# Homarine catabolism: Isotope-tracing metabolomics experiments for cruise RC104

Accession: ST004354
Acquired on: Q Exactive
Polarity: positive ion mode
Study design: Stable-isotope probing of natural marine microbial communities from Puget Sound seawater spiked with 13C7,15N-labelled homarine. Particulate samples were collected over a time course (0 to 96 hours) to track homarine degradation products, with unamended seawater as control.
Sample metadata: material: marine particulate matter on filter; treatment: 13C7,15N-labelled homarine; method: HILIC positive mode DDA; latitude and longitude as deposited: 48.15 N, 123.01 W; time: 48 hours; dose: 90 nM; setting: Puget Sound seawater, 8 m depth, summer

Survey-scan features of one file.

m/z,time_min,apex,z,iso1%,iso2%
194.0844,21.46,4.7e4,-,-,-
203.9554,21.49,9.0e3,-,-,-
149.0232,21.54,8.6e4,-,-,-
165.0638,21.54,4.0e4,-,-,-
156.9825,21.54,2.1e4,-,-,-
340.2671,21.54,1.6e4,-,-,-
109.1014,21.54,1.1e4,-,-,-
343.2950,21.56,1.2e4,-,-,-
228.1956,21.59,6.2e4,1,17,-
252.1438,21.59,1.5e4,-,-,-
202.9969,21.59,9.5e3,-,-,-
243.2064,21.59,9.1e3,-,-,-
223.9864,21.65,3.2e4,-,-,-
180.0728,21.65,1.1e4,-,-,-
525.8927,21.65,1.0e4,-,-,-
156.9825,21.75,2.1e4,-,-,-
649.8814,21.75,8.6e3,-,-,-
142.0478,21.77,1.6e4,-,-,-
165.0638,21.80,4.0e4,-,-,-
558.9172,21.80,9.2e3,-,-,-
123.3941,21.85,1.2e4,-,-,-
123.0156,21.85,9.0e3,-,-,-
391.2837,21.87,5.6e4,1,30,-
436.3417,21.87,1.3e4,-,-,-
158.1539,21.97,9.5e3,-,-,-
416.9775,22.01,9.0e3,-,-,-
165.0638,22.04,3.6e4,-,-,-
142.0479,22.04,1.7e4,-,-,-
224.9871,22.04,9.9e3,-,-,-
117.0660,22.04,9.5e3,-,-,-
289.9580,22.06,1.0e4,-,-,-
101.0794,22.06,9.3e3,-,-,-
142.1225,22.06,8.7e3,-,-,-
222.0238,22.08,1.2e4,-,-,-
669.8650,22.08,9.2e3,-,-,-
353.9806,22.11,1.0e4,-,-,-
142.0479,22.16,1.7e4,-,-,-
156.9825,22.18,1.8e4,-,-,-
320.1089,22.18,1.3e4,-,-,-
232.1136,22.18,9.0e3,-,-,-
119.0396,22.21,6.9e4,-,-,-
183.0348,22.21,1.2e4,-,-,-
123.3942,22.21,1.0e4,-,-,-
165.0638,22.23,3.9e4,-,-,-
82.5376,22.25,8.9e4,-,-,-
178.9626,22.27,9.2e3,-,-,-
125.0821,22.27,8.6e3,-,-,-
244.0235,22.30,1.1e4,-,-,-
331.0103,22.32,9.8e3,-,-,-
223.0963,22.34,1.9e4,-,-,-
83.0393,22.34,1.0e4,-,-,-
244.9343,22.34,9.7e3,-,-,-
283.9536,22.34,9.5e3,-,-,-
142.0479,22.37,1.7e4,-,-,-
198.0116,22.37,1.4e4,-,-,-
159.0302,22.42,2.1e4,-,-,-
156.9825,22.42,2.0e4,-,-,-
199.1691,22.42,1.0e4,-,-,-
261.9458,22.44,1.1e4,-,-,-
142.0480,22.51,1.6e4,-,-,-
165.0638,22.56,4.1e4,-,-,-
136.9708,22.63,1.1e4,-,-,-
115.0602,22.68,1.0e4,-,-,-
154.0442,22.70,4.4e4,-,-,-
156.9825,22.72,2.2e4,-,-,-
240.9853,22.72,1.1e4,-,-,-
123.0151,22.72,9.1e3,-,-,-
197.0167,22.75,1.2e4,-,-,-
109.1014,22.75,1.0e4,-,-,-
172.1159,22.75,8.7e3,-,-,-
232.9835,22.77,2.9e4,-,-,-
229.0719,22.77,1.3e4,-,-,-
257.1526,22.77,8.8e3,-,-,-
437.9962,22.84,2.2e4,-,-,-
74.0327,22.87,1.2e4,-,-,-
439.9935,22.87,1.0e4,-,-,-
544.9375,22.87,8.6e3,-,-,-
164.0534,22.92,1.3e4,-,-,-
245.0196,22.92,1.2e4,-,-,-
144.0428,22.92,1.2e4,-,-,-
166.0717,22.94,4.7e4,-,-,-
199.0058,22.94,4.2e4,-,-,-
257.9862,22.94,1.1e4,-,-,-
115.0601,22.94,1.0e4,-,-,-
229.9496,22.94,1.0e4,-,-,-
165.0638,22.96,4.2e4,-,-,-
123.0317,22.96,3.3e4,-,-,-
233.9802,22.96,3.2e4,-,-,-
156.9824,22.96,2.7e4,-,-,-
222.0571,22.96,2.0e4,-,-,-
122.6880,22.96,1.7e4,-,-,-
123.3941,22.96,1.4e4,-,-,-
140.0148,22.99,2.0e4,-,-,-
178.0139,22.99,1.5e4,-,-,-
175.9809,22.99,8.7e3,-,-,-
240.0218,23.01,4.6e4,-,-,-
141.0138,23.01,1.9e4,-,-,-
111.5410,23.01,8.9e3,-,-,-
137.0559,23.01,8.9e3,-,-,-
418.9515,23.04,1.3e4,-,-,-
415.9809,23.04,1.2e4,-,-,-
663.8603,23.04,1.1e4,-,-,-
416.9775,23.04,1.1e4,-,-,-
106.0378,23.04,9.7e3,-,-,-
543.9408,23.04,9.4e3,-,-,-
201.0299,23.06,2.0e4,-,-,-
165.0507,23.06,1.5e4,-,-,-
294.9784,23.06,1.0e4,-,-,-
284.9876,23.08,4.8e4,-,-,-
198.0091,23.08,3.9e4,-,-,-
182.0338,23.08,2.3e4,-,-,-
214.1092,23.08,2.1e4,-,-,-
523.8951,23.08,1.8e4,-,-,-
259.0203,23.08,1.8e4,-,-,-
185.0258,23.08,1.7e4,-,-,-
115.0948,23.08,1.1e4,-,-,-
60.0644,23.08,1.0e4,-,-,-
308.9900,23.08,1.0e4,-,-,-
544.9372,23.08,8.6e3,-,-,-
123.0490,23.11,4.8e4,-,-,-
171.9592,23.11,3.9e4,-,-,-
396.9697,23.11,3.2e4,-,-,-
142.0479,23.11,2.3e4,-,-,-
164.0800,23.11,1.6e4,-,-,-
274.9976,23.11,1.6e4,-,-,-
139.0280,23.11,1.2e4,-,-,-
141.0612,23.11,1.2e4,-,-,-
138.9688,23.11,1.2e4,-,-,-
331.0103,23.11,1.2e4,-,-,-
242.9955,23.11,9.6e3,-,-,-
253.9520,23.11,9.3e3,-,-,-
328.9774,23.13,5.0e4,-,-,-
247.9828,23.13,4.6e4,-,-,-
517.8906,23.13,1.5e4,-,-,-
329.9638,23.13,1.2e4,-,-,-
649.8809,23.13,1.2e4,-,-,-
497.9178,23.13,1.1e4,-,-,-
179.0538,23.13,1.0e4,-,-,-
200.0420,23.15,4.2e4,-,-,-
542.9395,23.15,1.4e4,-,-,-
201.0205,23.15,1.2e4,-,-,-
141.0063,23.15,1.1e4,-,-,-
498.9143,23.15,1.0e4,-,-,-
153.0505,23.15,9.4e3,-,-,-
269.0101,23.17,9.1e4,1,22,-
167.0493,23.17,5.6e4,-,-,-
241.0186,23.17,5.3e4,1,27,-
247.9601,23.17,2.3e4,-,-,-
352.9797,23.17,2.1e4,-,-,-
126.0348,23.17,1.6e4,-,-,-
354.9772,23.17,9.9e3,-,-,-
178.0227,23.17,9.6e3,-,-,-
125.0445,23.20,8.2e4,-,-,-
227.0179,23.20,4.0e4,-,-,-
203.9932,23.20,3.5e4,-,-,-
98.9950,23.20,3.3e4,-,-,-
142.0478,23.20,2.1e4,-,-,-
496.9168,23.20,2.0e4,-,-,-
498.9498,23.20,1.5e4,-,-,-
164.0532,23.20,1.4e4,-,-,-
502.9141,23.20,1.3e4,-,-,-
241.0097,23.20,1.3e4,-,-,-
312.0158,23.20,1.1e4,-,-,-
512.8944,23.20,9.3e3,-,-,-
603.8932,23.20,9.2e3,-,-,-
218.0026,23.20,9.2e3,-,-,-
145.0970,23.20,9.2e3,-,-,-
173.9922,23.22,6.7e4,-,-,-
130.9327,23.22,3.3e4,-,-,-
190.9562,23.22,3.3e4,-,-,-
123.0151,23.22,1.3e4,-,-,-
104.9081,23.22,1.2e4,-,-,-
301.9516,23.22,1.2e4,-,-,-
186.9607,23.22,1.0e4,-,-,-
177.0261,23.22,9.7e3,-,-,-
525.8929,23.22,9.5e3,-,-,-
133.0971,23.22,9.2e3,-,-,-
192.9538,23.22,9.1e3,-,-,-
240.9979,23.25,5.6e4,-,-,-
132.9658,23.25,4.3e4,-,-,-
160.0123,23.25,4.0e4,-,-,-
101.9845,23.25,3.6e4,-,-,-
114.9555,23.25,2.2e4,-,-,-
397.9705,23.25,2.0e4,-,-,-
647.8828,23.25,1.4e4,-,-,-
344.9549,23.25,1.3e4,-,-,-
206.9338,23.25,1.2e4,-,-,-
117.0511,23.25,1.0e4,-,-,-
300.9651,23.25,9.0e3,-,-,-
96.0240,23.25,8.9e3,-,-,-
83.0151,23.27,7.9e4,-,-,-
314.9973,23.27,7.8e4,1,10,-
120.0237,23.27,7.0e4,-,-,-
140.0041,23.27,5.7e4,-,-,-
73.5323,23.27,4.4e4,-,-,-
159.0154,23.27,3.3e4,-,-,-
271.0077,23.27,3.0e4,-,-,-
501.9130,23.27,2.9e4,-,-,-
414.9801,23.27,2.8e4,-,-,-
288.9998,23.27,1.9e4,-,-,-
